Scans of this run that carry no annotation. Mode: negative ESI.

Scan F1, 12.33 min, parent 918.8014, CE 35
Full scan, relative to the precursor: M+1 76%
<731.054, 790>
<726.060, 999>
<681.289, 763>
<445.749, 793>
<436.227, 831>
<405.758, 805>
<339.187, 724>
<257.247, 712>
<183.805, 687>
<162.984, 743>
<130.109, 611>
<103.099, 394>
<97.115, 389>

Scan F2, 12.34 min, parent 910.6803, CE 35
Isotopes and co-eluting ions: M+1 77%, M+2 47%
<904.427, 999>
<239.257, 893>
<139.141, 580>
<123.088, 572>
<112.114, 548>
<104.900, 454>

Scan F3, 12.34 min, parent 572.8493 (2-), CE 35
<781.132, 183>
<526.337, 318>
<368.888, 693>
<353.582, 151>
<351.273, 157>
<314.312, 155>
<310.928, 229>
<303.255, 143>
<303.023, 148>
<300.901, 465>
<294.063, 145>
<276.429, 161>
<242.942, 398>
<232.914, 568>
<225.214, 145>
<216.942, 142>
<206.279, 142>
<174.955, 977>
<173.408, 950>
<164.926, 999>
<147.337, 129>
<147.328, 300>
<147.318, 367>
<147.309, 590>
<147.300, 246>
<147.291, 165>
<147.282, 140>
<133.194, 157>

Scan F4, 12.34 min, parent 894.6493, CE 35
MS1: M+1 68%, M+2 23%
<890.697, 935>
<747.061, 957>
<616.324, 873>
<407.732, 999>
<310.318, 828>
<281.986, 830>
<278.920, 935>
<234.179, 915>
<221.192, 779>
<172.176, 772>

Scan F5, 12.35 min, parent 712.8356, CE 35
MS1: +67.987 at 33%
<699.935, 198>
<673.603, 154>
<623.016, 150>
<506.310, 158>
<440.888, 246>
<372.902, 261>
<304.914, 999>
<243.918, 163>
<227.009, 164>
<219.150, 135>
<174.956, 659>
<163.896, 150>
<122.958, 143>
<93.008, 135>
<89.964, 164>

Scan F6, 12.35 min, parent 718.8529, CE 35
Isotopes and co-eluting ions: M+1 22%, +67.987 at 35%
<672.359, 196>
<510.595, 165>
<378.918, 255>
<347.274, 133>
<333.991, 150>
<321.102, 151>
<310.931, 328>
<272.927, 175>
<242.944, 465>
<197.200, 160>
<174.956, 999>
<87.934, 142>

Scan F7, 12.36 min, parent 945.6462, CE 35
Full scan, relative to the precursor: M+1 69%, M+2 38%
<671.186, 451>
<668.136, 433>
<258.878, 499>
<239.900, 414>
<229.129, 385>
<133.978, 355>
<112.985, 999>
<103.051, 227>
<102.078, 281>
<97.135, 305>

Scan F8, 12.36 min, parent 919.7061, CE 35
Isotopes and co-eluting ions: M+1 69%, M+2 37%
<874.702, 356>
<742.606, 999>
<741.604, 192>

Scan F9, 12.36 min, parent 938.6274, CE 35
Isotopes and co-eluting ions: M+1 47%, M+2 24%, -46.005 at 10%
<892.621, 999>
<849.153, 106>
<775.785, 108>
<760.526, 104>
<704.746, 102>
<571.464, 95>
<451.297, 88>
<376.296, 86>
<305.800, 89>
<299.912, 81>
<262.182, 84>
<209.918, 87>
<206.046, 82>
<103.913, 51>

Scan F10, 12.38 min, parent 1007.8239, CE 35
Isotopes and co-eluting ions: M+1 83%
<943.783, 999>
<778.567, 403>
<698.237, 388>
<580.527, 377>
<552.946, 375>
<335.802, 358>
<315.973, 364>
<239.979, 285>
<201.050, 323>
<161.154, 350>
<148.909, 260>
<129.134, 272>
<121.875, 235>

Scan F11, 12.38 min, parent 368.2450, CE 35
<353.854, 256>
<324.092, 999>
<323.150, 295>
<296.096, 379>
<224.076, 434>
<116.022, 263>
<104.870, 334>
<103.855, 287>

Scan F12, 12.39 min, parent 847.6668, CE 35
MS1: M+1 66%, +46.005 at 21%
<801.663, 556>
<728.989, 176>
<699.851, 170>
<669.565, 999>
<627.519, 423>
<212.948, 154>
<142.049, 129>
<126.032, 136>
<115.094, 112>
<104.870, 102>
<94.126, 92>

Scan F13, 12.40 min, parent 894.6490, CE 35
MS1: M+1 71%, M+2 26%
<861.685, 935>
<675.751, 999>
<646.285, 861>
<615.553, 829>
<513.579, 940>
<513.173, 826>
<502.908, 862>
<402.269, 922>
<305.950, 798>
<112.948, 574>

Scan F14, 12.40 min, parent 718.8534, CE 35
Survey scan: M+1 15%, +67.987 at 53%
<672.361, 309>
<378.919, 409>
<357.244, 207>
<331.077, 208>
<310.930, 301>
<242.943, 405>
<174.956, 999>
<104.884, 250>

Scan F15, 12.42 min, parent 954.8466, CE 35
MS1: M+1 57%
<944.017, 131>
<908.643, 999>
<801.576, 141>
<776.550, 220>
<618.165, 122>
<439.470, 110>
<386.378, 102>
<279.232, 107>
<268.945, 94>
<193.019, 84>
<159.056, 85>
<135.832, 67>
<118.931, 72>
<104.901, 56>

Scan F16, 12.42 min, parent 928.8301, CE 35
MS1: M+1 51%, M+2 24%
<590.813, 999>
<512.869, 819>
<345.039, 869>
<271.116, 817>
<172.788, 669>
<165.127, 761>
<163.930, 711>
<159.027, 682>
<116.002, 564>
<104.882, 500>

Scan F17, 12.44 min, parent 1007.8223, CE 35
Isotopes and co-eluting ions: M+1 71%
<943.785, 999>
<759.697, 355>
<479.107, 385>
<459.167, 333>
<191.774, 245>
<176.910, 264>
<142.838, 251>
<108.030, 198>
<101.955, 170>
<101.104, 158>

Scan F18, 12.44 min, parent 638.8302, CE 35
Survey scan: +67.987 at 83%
<572.456, 184>
<569.054, 191>
<436.155, 172>
<434.869, 793>
<384.108, 217>
<366.069, 173>
<326.339, 232>
<304.913, 999>
<295.082, 176>
<278.006, 157>
<264.327, 183>
<263.053, 151>
<230.141, 166>
<217.894, 180>
<174.955, 617>
<154.912, 178>

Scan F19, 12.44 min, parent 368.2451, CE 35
<324.092, 999>
<296.096, 724>
<224.076, 736>
<130.927, 418>
<112.115, 335>
<110.975, 333>
<93.909, 368>
<69.981, 359>

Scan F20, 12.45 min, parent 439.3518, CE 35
<322.662, 271>
<302.898, 320>
<273.911, 226>
<234.911, 301>
<197.888, 232>
<174.955, 621>
<166.924, 999>
<103.091, 282>

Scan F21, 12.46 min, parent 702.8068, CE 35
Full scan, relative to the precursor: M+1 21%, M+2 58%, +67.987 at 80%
<555.721, 297>
<440.892, 265>
<403.320, 296>
<362.871, 283>
<336.028, 373>
<304.915, 999>
<303.031, 313>
<294.885, 471>
<294.241, 276>
<201.867, 276>
<174.956, 643>
<166.924, 320>
<164.927, 428>

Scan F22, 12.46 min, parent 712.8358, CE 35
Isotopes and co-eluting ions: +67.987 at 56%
<440.889, 341>
<372.904, 234>
<304.915, 999>
<174.957, 473>
<169.889, 134>
<108.141, 152>
<104.870, 218>

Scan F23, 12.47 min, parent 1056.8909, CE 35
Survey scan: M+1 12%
<1056.890, 999>
<999.826, 35>
<885.234, 24>
<806.409, 29>
<718.909, 24>
<687.606, 24>
<635.380, 24>
<588.401, 24>
<437.471, 25>
<230.283, 23>
<180.042, 16>
<103.108, 12>

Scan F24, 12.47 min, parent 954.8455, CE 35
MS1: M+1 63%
<908.643, 999>
<891.133, 129>
<776.548, 288>
<756.969, 109>
<580.700, 121>
<476.075, 108>
<466.500, 114>
<391.815, 113>
<364.446, 110>
<358.151, 114>
<312.234, 106>
<279.232, 126>
<189.117, 99>
<135.842, 72>
<119.012, 79>
<104.855, 65>
<100.859, 59>

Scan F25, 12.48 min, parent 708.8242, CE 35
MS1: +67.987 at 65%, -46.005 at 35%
<705.550, 312>
<661.186, 400>
<554.080, 332>
<524.788, 471>
<441.279, 343>
<420.249, 323>
<368.889, 708>
<347.017, 331>
<300.900, 408>
<294.195, 345>
<259.197, 337>
<242.943, 495>
<232.915, 391>
<209.227, 329>
<208.039, 308>
<182.186, 350>
<174.956, 999>
<164.927, 685>
<140.033, 301>
<136.139, 345>
<134.106, 335>

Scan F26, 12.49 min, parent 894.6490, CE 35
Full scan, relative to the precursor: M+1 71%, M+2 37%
<839.316, 999>
<827.229, 954>
<719.396, 926>
<484.305, 903>
<307.861, 820>
<213.063, 745>
<163.845, 696>
<163.836, 748>
<160.047, 825>
<153.974, 783>
<144.848, 758>
<129.143, 596>
<104.914, 682>
<101.861, 569>
<95.919, 485>

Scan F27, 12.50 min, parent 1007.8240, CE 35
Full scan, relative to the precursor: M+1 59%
<943.783, 999>
<679.479, 405>
<677.780, 349>
<574.087, 337>
<471.238, 343>
<398.025, 408>
<393.915, 374>
<341.794, 294>
<251.252, 346>
<181.064, 278>
<175.018, 330>
<152.984, 311>

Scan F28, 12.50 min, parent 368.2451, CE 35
<324.092, 999>
<296.097, 737>
<224.076, 539>
<165.951, 282>
<160.019, 330>
<154.995, 319>
<65.946, 311>
<63.070, 267>

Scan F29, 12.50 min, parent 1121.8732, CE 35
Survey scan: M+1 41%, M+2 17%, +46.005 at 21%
<1075.861, 167>
<1053.880, 999>
<967.209, 114>
<943.778, 277>
<923.496, 127>
<353.775, 114>
<156.904, 90>
<140.846, 71>
<110.034, 63>
<106.029, 75>

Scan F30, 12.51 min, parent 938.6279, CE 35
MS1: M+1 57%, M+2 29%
<892.623, 999>
<783.180, 101>
<760.524, 142>
<472.055, 118>
<342.991, 93>
<217.924, 76>
<108.954, 52>
<106.890, 49>
<104.884, 56>

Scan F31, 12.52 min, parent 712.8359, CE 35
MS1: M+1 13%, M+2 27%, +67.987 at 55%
<608.608, 173>
<491.106, 189>
<487.022, 177>
<440.889, 307>
<413.968, 158>
<372.903, 290>
<304.915, 999>
<298.850, 136>
<251.745, 171>
<191.128, 164>
<174.956, 458>
<110.020, 131>
<84.975, 133>

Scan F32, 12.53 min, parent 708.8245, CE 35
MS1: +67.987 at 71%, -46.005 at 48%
<545.791, 394>
<370.927, 422>
<368.891, 715>
<300.902, 539>
<255.020, 415>
<174.956, 961>
<164.927, 999>
<146.960, 416>
<140.998, 418>
<125.145, 411>

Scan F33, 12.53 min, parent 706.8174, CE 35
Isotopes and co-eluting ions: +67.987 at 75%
<490.010, 288>
<434.871, 579>
<414.671, 281>
<304.915, 999>
<279.086, 287>
<211.092, 275>
<179.847, 263>
<174.957, 446>
<148.189, 359>
<132.118, 271>
<104.888, 321>

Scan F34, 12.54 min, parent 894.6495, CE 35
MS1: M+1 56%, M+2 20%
<537.435, 924>
<439.395, 789>
<394.926, 798>
<257.147, 999>
<214.155, 873>
<132.097, 861>
<131.882, 610>
<122.150, 612>
<115.061, 545>
<112.104, 551>
<105.127, 532>
<104.909, 908>
<103.956, 471>
<96.860, 516>

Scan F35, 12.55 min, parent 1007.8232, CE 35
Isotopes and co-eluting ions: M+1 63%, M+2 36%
<943.781, 999>
<569.827, 202>
<555.910, 215>
<504.705, 199>
<455.495, 205>
<386.710, 228>
<286.787, 190>
<251.718, 194>
<143.840, 179>
<101.892, 118>

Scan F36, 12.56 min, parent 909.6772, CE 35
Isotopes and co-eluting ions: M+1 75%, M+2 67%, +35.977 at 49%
<545.846, 871>
<527.624, 944>
<504.081, 999>
<249.076, 971>
<118.963, 513>
<112.045, 636>
<104.876, 511>
<95.945, 502>

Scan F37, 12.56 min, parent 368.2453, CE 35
<336.716, 404>
<324.092, 999>
<296.097, 586>
<242.046, 346>
<224.076, 621>
<199.044, 361>
<117.980, 300>

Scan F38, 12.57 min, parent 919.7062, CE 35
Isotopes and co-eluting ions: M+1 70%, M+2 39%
<874.703, 460>
<742.607, 999>
<741.604, 205>

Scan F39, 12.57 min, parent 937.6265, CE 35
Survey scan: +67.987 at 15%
<934.347, 77>
<892.622, 999>
<760.526, 103>
<748.851, 69>
<728.321, 84>
<560.235, 76>
<452.208, 67>
<326.798, 76>
<285.711, 82>
<253.928, 68>
<220.902, 64>
<213.077, 62>
<167.031, 66>
<140.027, 60>

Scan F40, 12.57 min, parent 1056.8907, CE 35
<1056.889, 999>
<469.883, 78>
<425.854, 69>
<403.904, 77>
<353.660, 77>
<292.062, 83>
<223.948, 77>
<196.944, 62>
<167.993, 61>
<160.153, 63>
<158.983, 57>
<141.857, 57>
<107.079, 42>

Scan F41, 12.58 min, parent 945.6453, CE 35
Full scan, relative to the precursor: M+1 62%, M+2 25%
<855.637, 423>
<760.211, 524>
<689.371, 393>
<631.521, 422>
<559.837, 379>
<549.973, 416>
<512.433, 369>
<486.150, 478>
<298.326, 365>
<269.916, 385>
<257.710, 359>
<224.040, 338>
<123.984, 287>
<121.062, 345>
<120.160, 300>
<117.120, 243>
<113.965, 259>
<112.985, 999>
<109.960, 275>
<104.917, 222>

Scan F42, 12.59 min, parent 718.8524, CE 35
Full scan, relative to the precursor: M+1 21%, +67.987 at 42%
<695.621, 206>
<672.362, 274>
<524.784, 189>
<449.017, 207>
<371.290, 174>
<322.236, 207>
<310.930, 200>
<271.998, 150>
<251.810, 162>
<242.944, 569>
<174.956, 999>
<164.990, 169>
<162.050, 164>
<158.979, 164>
<122.898, 184>
<107.845, 187>

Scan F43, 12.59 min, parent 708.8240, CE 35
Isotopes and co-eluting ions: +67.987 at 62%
<424.006, 487>
<386.232, 455>
<368.890, 566>
<333.716, 414>
<300.902, 569>
<232.914, 461>
<174.956, 999>
<164.927, 627>
<125.077, 419>

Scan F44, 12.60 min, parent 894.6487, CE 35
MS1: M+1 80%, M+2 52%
<542.492, 880>
<521.944, 999>
<300.189, 983>
<258.076, 835>
<179.924, 719>
<172.996, 761>
<140.158, 731>
<121.057, 635>
<119.866, 704>
<115.981, 582>
<104.908, 754>
<95.005, 442>

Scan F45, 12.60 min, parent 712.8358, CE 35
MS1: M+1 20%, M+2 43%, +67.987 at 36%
<654.454, 160>
<440.889, 198>
<378.413, 145>
<372.901, 206>
<304.915, 999>
<261.280, 128>
<257.000, 117>
<174.956, 718>
<129.016, 148>
<106.939, 127>

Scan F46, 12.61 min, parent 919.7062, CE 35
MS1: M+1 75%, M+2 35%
<874.702, 422>
<742.606, 999>
<741.604, 196>

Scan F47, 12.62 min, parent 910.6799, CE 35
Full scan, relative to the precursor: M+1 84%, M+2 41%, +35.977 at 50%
<894.741, 902>
<669.109, 999>
<458.848, 866>
<392.770, 946>
<350.930, 863>
<269.028, 914>
<244.117, 828>
<174.908, 767>
<174.048, 744>

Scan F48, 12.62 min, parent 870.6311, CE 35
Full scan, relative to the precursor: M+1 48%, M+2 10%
<408.922, 912>
<383.264, 969>
<352.851, 857>
<242.010, 832>
<226.034, 999>
<210.108, 839>
<185.912, 728>
<172.160, 712>
<95.129, 457>

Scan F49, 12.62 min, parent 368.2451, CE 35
<324.092, 999>
<296.097, 614>
<75.095, 300>

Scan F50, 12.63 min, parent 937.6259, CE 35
<892.622, 999>
<692.012, 87>
<314.945, 103>
<287.050, 86>
<244.827, 80>
<237.786, 74>
<228.241, 76>
<225.046, 83>
<165.213, 62>
<146.967, 67>
<137.865, 64>
<134.084, 56>

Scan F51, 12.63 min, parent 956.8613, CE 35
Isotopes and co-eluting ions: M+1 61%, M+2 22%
<910.644, 718>
<820.584, 268>
<778.539, 287>
<712.057, 180>
<628.283, 186>
<500.981, 204>
<331.998, 190>
<281.247, 999>
<196.953, 133>
<137.921, 131>
<127.119, 105>
<109.117, 120>

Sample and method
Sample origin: Homo sapiens
Instrument: Obitrap ID-X Tribrid
Clinical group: deceased body donor
Decomposition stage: Skeletonised
Time: 872 days post-mortem
Method: HILIC, negative ESI, metabolomics
Material: tibial bone
Title: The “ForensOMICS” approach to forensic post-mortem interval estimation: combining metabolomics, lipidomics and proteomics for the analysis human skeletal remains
